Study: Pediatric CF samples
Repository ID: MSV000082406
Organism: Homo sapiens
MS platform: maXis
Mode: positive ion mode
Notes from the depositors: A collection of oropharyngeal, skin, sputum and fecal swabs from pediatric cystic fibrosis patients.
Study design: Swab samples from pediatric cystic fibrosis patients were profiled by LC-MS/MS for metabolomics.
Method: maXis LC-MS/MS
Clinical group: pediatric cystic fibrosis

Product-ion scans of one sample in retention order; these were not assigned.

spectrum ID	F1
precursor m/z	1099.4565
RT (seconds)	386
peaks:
{141.103, 2} {166.089, 3} {237.145, 4} {337.100, 10} {418.243, 3}
{443.214, 2} {461.153, 2} {473.013, 13} {473.295, 2} {491.025, 32}
{492.027, 8} {503.261, 2} {522.328, 2} {537.279, 4} {563.375, 3}
{598.304, 7} {616.314, 2} {620.144, 2} {658.326, 4} {666.298, 2}
{683.346, 2} {710.305, 3} {718.344, 4} {747.262, 3} {748.247, 3}
{770.679, 4} {784.219, 3} {789.222, 2} {802.244, 3} {803.196, 3}
{805.222, 2} {883.358, 3} {899.398, 3} {1040.418, 3} {1096.489, 3}
{1099.452, 100}

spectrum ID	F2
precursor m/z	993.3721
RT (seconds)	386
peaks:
{102.062, 2} {274.217, 2} {337.117, 4} {398.225, 3} {661.414, 2}
{667.302, 3} {669.326, 3} {670.318, 4} {679.256, 46} {680.258, 17}
{681.270, 7} {695.251, 5} {697.269, 100} {698.272, 39} {699.272, 15}
{700.265, 2} {838.911, 2}

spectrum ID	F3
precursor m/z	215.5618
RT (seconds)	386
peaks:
{77.038, 5} {105.033, 100} {108.974, 7} {117.016, 6} {121.002, 9}
{131.977, 6} {145.009, 7} {147.986, 10} {160.990, 57} {165.985, 5}
{178.999, 27} {179.051, 7} {183.154, 4} {184.004, 16} {197.010, 62}
{198.019, 14} {201.037, 8} {202.014, 16}

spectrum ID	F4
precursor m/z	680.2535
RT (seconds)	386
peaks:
{337.102, 54} {338.108, 7} {339.107, 2} {363.114, 4} {365.133, 100}
{366.137, 24} {367.140, 2}

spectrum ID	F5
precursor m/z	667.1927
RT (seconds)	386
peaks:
{149.058, 5} {337.103, 100} {338.106, 18} {339.105, 3} {351.082, 5}
{351.118, 7} {353.074, 34} {354.079, 9} {355.078, 4} {373.223, 3}
{391.237, 2} {665.446, 4}

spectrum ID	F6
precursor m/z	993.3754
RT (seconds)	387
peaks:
{337.103, 6} {361.224, 3} {447.289, 3} {483.221, 2} {663.287, 4}
{666.266, 3} {667.305, 3} {669.328, 4} {677.240, 2} {679.260, 49}
{679.483, 2} {680.266, 15} {681.258, 12} {682.261, 3} {683.260, 2}
{695.241, 3} {696.255, 2} {697.268, 100} {697.394, 3} {698.276, 38}
{699.271, 14} {700.272, 3} {700.415, 2} {701.268, 4}

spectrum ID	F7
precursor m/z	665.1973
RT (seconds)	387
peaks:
{149.059, 12} {337.102, 100} {338.108, 24} {339.107, 2} {351.082, 6}
{351.124, 2} {353.077, 26} {354.076, 3} {663.288, 2}

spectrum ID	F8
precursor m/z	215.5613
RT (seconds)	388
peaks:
{77.031, 6} {99.042, 5} {105.033, 100} {105.064, 7} {106.041, 6}
{106.982, 6} {146.973, 4} {147.984, 11} {157.070, 6} {160.993, 17}
{162.004, 4} {165.996, 5} {169.004, 5} {179.001, 45} {183.999, 5}
{185.012, 4} {197.013, 68} {197.053, 8} {202.014, 29}

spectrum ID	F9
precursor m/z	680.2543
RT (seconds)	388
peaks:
{243.099, 3} {337.103, 53} {338.106, 12} {363.116, 4} {365.135, 100}
{366.137, 22} {367.145, 3}

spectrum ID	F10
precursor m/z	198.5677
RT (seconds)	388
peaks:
{78.042, 8} {95.021, 9} {101.022, 13} {105.033, 100} {105.071, 6}
{114.089, 7} {119.029, 8} {136.120, 5} {137.041, 5} {146.026, 8}
{163.019, 19} {164.037, 6} {168.011, 6} {168.044, 5} {179.000, 6}
{181.034, 23} {182.042, 5} {183.028, 7} {184.003, 6} {197.005, 10}

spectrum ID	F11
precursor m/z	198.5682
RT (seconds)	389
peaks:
{77.039, 13} {101.028, 12} {105.034, 100} {119.037, 26} {145.016, 22}
{157.090, 10} {163.023, 11} {163.061, 12} {173.010, 14} {181.034, 58}
{197.007, 12}

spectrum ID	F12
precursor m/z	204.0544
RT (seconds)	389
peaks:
{105.034, 100} {105.084, 11} {106.036, 16} {134.068, 8} {145.098, 14}
{149.032, 9} {160.991, 75} {164.964, 14} {169.000, 14} {179.001, 39}
{184.004, 16} {186.101, 10} {195.050, 9} {196.984, 8} {197.011, 52}
{197.986, 10} {202.015, 32}

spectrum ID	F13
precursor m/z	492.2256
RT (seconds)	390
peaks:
{105.034, 9} {149.059, 20} {150.064, 3} {273.078, 3} {285.065, 2}
{334.095, 100} {335.098, 14} {336.095, 6} {371.079, 4} {389.093, 3}
{475.105, 10} {476.105, 4} {489.339, 7} {490.342, 4}

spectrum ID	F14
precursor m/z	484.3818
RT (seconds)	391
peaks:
{95.084, 5} {99.081, 5} {105.034, 40} {105.080, 4} {133.100, 5}
{134.086, 4} {149.059, 100} {150.063, 12} {177.116, 7} {178.997, 4}
{207.052, 5} {208.786, 6} {225.058, 12} {227.059, 5} {229.220, 5}
{233.077, 4} {269.085, 9} {285.059, 8} {311.076, 11} {321.237, 4}
{326.108, 36} {327.044, 5} {327.108, 9} {329.089, 8} {330.100, 6}
{330.125, 4} {337.098, 4} {338.114, 5} {355.104, 27} {356.099, 8}
{439.187, 5} {459.124, 48} {460.128, 18} {461.138, 11} {462.128, 5}
{467.364, 5}

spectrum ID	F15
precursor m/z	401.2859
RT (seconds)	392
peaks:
{105.035, 5} {111.046, 3} {119.090, 3} {123.049, 3} {137.099, 3}
{149.059, 17} {149.132, 3} {159.085, 3} {160.990, 4} {189.036, 4}
{201.043, 2} {201.129, 3} {209.124, 3} {215.026, 5} {219.010, 3}
{223.028, 3} {225.062, 3} {234.120, 3} {247.144, 3} {253.039, 3}
{269.099, 3} {275.039, 3} {299.186, 3} {321.137, 3} {323.098, 4}
{339.225, 3} {351.160, 3} {361.287, 3} {367.183, 3} {373.229, 3}
{383.144, 3} {387.170, 4} {391.120, 3} {399.217, 3} {399.310, 3}
{401.285, 100}

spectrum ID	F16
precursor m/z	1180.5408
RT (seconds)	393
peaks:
{81.072, 25} {95.048, 27} {123.082, 21} {249.171, 28} {299.054, 22}
{337.097, 100} {401.758, 24} {443.240, 22} {443.267, 24} {461.270, 22}
{463.720, 22} {503.268, 28} {563.302, 35} {582.307, 26} {623.321, 40}
{683.339, 89} {684.353, 59} {743.314, 27} {743.371, 94} {744.366, 36}
{745.374, 21} {784.642, 20} {785.918, 21} {803.383, 47} {804.374, 54}
{863.405, 25} {863.474, 22} {923.427, 75} {983.468, 37} {984.446, 45}
{1043.457, 76} {1045.481, 32} {1087.280, 21} {1103.482, 52} {1104.512, 40}
{1180.536, 75}

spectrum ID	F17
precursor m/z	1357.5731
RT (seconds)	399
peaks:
{141.067, 4} {253.138, 6} {275.784, 4} {311.026, 4} {337.101, 14}
{338.102, 7} {354.147, 3} {365.135, 7} {366.124, 5} {397.120, 6}
{417.271, 3} {495.275, 3} {521.889, 4} {576.319, 4} {617.365, 4}
{703.217, 4} {706.340, 5} {736.376, 4} {745.347, 4} {814.424, 5}
{823.237, 4} {874.428, 4} {961.148, 5} {1061.147, 5} {1115.178, 4}
{1125.103, 5} {1233.649, 4} {1299.656, 5} {1330.367, 4} {1343.701, 5}
{1352.625, 4} {1353.596, 5} {1354.613, 4} {1355.661, 7} {1355.948, 4}
{1357.565, 100}

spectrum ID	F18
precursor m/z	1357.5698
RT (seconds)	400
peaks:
{195.092, 4} {261.195, 3} {337.069, 4} {337.103, 12} {338.112, 10}
{362.209, 4} {365.145, 6} {446.179, 3} {515.312, 5} {523.964, 6}
{536.384, 3} {581.322, 4} {653.309, 3} {680.694, 5} {735.325, 5}
{812.141, 5} {822.002, 4} {841.482, 3} {855.398, 4} {856.437, 4}
{890.589, 3} {915.443, 14} {952.854, 4} {974.246, 5} {976.474, 4}
{1034.305, 4} {1159.349, 4} {1266.489, 4} {1276.583, 5} {1296.957, 4}
{1297.522, 4} {1352.614, 6} {1353.632, 7} {1354.622, 8} {1355.620, 9}
{1357.575, 100}

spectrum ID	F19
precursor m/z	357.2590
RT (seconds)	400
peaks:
{91.052, 11} {105.033, 100} {135.119, 7} {147.115, 6} {149.057, 40}
{150.062, 5} {151.076, 6} {151.106, 4} {161.035, 4} {163.075, 49}
{173.077, 6} {177.095, 19} {191.074, 6} {191.119, 7} {192.996, 8}
{195.019, 7} {196.067, 6} {197.046, 6} {211.071, 7} {217.065, 4}
{237.016, 7} {238.966, 6} {245.054, 8} {257.905, 4} {261.089, 6}
{275.148, 4} {297.194, 6} {341.097, 5} {355.280, 10} {357.261, 99}

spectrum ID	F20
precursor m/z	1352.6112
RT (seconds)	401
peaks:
{133.094, 10} {178.118, 10} {253.164, 10} {277.201, 11} {281.165, 12}
{337.085, 17} {337.112, 44} {338.107, 17} {353.084, 12} {357.186, 10}
{365.129, 11} {460.271, 10} {534.317, 12} {609.087, 12} {616.327, 17}
{675.358, 30} {698.950, 10} {706.374, 10} {795.386, 19} {797.400, 11}
{855.427, 13} {857.426, 13} {912.722, 11} {915.439, 26} {915.636, 11}
{916.438, 12} {976.463, 13} {985.846, 10} {1036.489, 15} {1086.909, 10}
{1155.518, 11} {1215.601, 11} {1216.548, 12} {1275.538, 20} {1275.615, 20}
{1352.619, 100}

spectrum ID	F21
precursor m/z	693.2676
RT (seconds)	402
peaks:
{133.088, 5} {150.067, 2} {163.111, 3} {177.109, 3} {178.120, 3}
{231.062, 2} {233.074, 3} {271.192, 2} {337.099, 4} {351.119, 85}
{352.125, 14} {365.135, 100} {366.138, 24} {367.094, 3} {367.141, 6}
{379.109, 2} {579.294, 2}

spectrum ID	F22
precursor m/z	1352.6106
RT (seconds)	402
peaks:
{251.134, 10} {280.175, 10} {337.111, 32} {337.246, 9} {351.119, 10}
{365.149, 9} {555.305, 15} {616.355, 9} {617.339, 10} {663.413, 10}
{675.381, 17} {707.335, 9} {735.359, 11} {795.406, 13} {796.385, 9}
{809.482, 10} {855.400, 16} {856.422, 18} {858.422, 9} {915.432, 17}
{916.427, 11} {916.466, 16} {975.434, 11} {975.479, 14} {991.479, 11}
{999.399, 9} {1036.503, 12} {1080.580, 12} {1095.476, 12} {1096.470, 10}
{1155.477, 13} {1155.530, 10} {1155.593, 11} {1275.559, 9} {1277.583, 11}
{1352.612, 100}

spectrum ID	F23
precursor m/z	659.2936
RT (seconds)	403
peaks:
{149.060, 18} {163.075, 8} {289.117, 7} {335.129, 3} {337.103, 12}
{345.179, 100} {346.184, 15} {351.117, 4}

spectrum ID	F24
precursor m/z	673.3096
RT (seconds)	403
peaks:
{149.060, 5} {163.075, 13} {289.116, 5} {345.179, 100} {346.181, 14}
{351.118, 15} {352.121, 3}

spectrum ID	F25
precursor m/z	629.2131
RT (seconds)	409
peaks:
{87.063, 7} {89.079, 26} {121.091, 17} {131.100, 6} {133.115, 100}
{134.118, 11} {146.127, 7} {147.113, 12} {165.127, 21} {175.133, 15}
{177.151, 68} {178.154, 7} {188.144, 11} {191.147, 11} {199.170, 8}
{209.163, 8} {221.187, 27} {222.190, 6} {247.260, 29} {265.223, 12}
{283.238, 13} {291.293, 38} {292.298, 13} {317.313, 7} {327.274, 7}
{335.330, 10} {337.180, 12} {345.252, 9} {347.236, 32} {353.289, 7}
{371.301, 6} {407.294, 11} {451.334, 8} {495.365, 10} {608.824, 8}
{625.836, 8}

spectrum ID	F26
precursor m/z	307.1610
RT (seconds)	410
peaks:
{76.957, 5} {91.073, 10} {92.077, 8} {95.076, 8} {98.997, 8}
{105.057, 100} {107.108, 5} {131.077, 8} {143.139, 7} {149.093, 5}
{163.110, 28} {165.091, 7} {165.130, 14} {179.015, 5} {267.224, 11}
{271.233, 9} {293.281, 9} {305.219, 7}

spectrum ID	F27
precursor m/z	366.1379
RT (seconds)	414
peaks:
{89.062, 14} {105.034, 89} {106.034, 16} {108.039, 14} {116.980, 11}
{133.084, 12} {136.923, 11} {149.060, 14} {163.076, 29} {190.951, 14}
{197.019, 13} {201.145, 12} {206.007, 11} {216.025, 10} {218.128, 10}
{219.014, 25} {219.090, 11} {227.145, 15} {243.101, 14} {257.920, 10}
{364.170, 18} {366.138, 100}

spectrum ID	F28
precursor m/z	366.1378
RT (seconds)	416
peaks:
{105.032, 47} {106.035, 13} {107.081, 14} {110.105, 12} {128.985, 18}
{136.919, 13} {163.100, 18} {190.949, 18} {198.073, 12} {200.999, 11}
{235.119, 12} {246.067, 11} {254.038, 13} {271.196, 12} {279.127, 11}
{309.255, 12} {363.137, 14} {364.295, 9} {366.138, 100}

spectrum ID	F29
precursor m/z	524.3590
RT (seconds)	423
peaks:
{89.060, 6} {105.033, 36} {121.066, 6} {133.086, 15} {149.058, 3}
{163.075, 78} {164.079, 11} {165.092, 5} {175.094, 4} {177.112, 10}
{209.117, 2} {221.139, 2} {247.205, 11} {248.205, 2} {262.997, 2}
{273.220, 3} {291.230, 8} {293.119, 16} {294.118, 3} {343.099, 3}
{354.138, 80} {355.138, 30} {366.122, 3} {383.132, 9} {407.199, 4}
{451.228, 3} {487.158, 100} {488.160, 46} {489.158, 21} {490.156, 4}
{505.168, 2}

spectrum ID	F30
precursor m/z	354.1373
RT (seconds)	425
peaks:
{105.034, 100} {106.037, 9} {145.064, 4} {163.074, 51} {164.079, 4}
{181.034, 4} {199.044, 23} {201.042, 3} {221.063, 2} {239.074, 5}
{263.085, 2} {281.104, 5} {285.060, 3} {303.070, 7} {325.088, 3}
{343.098, 6}
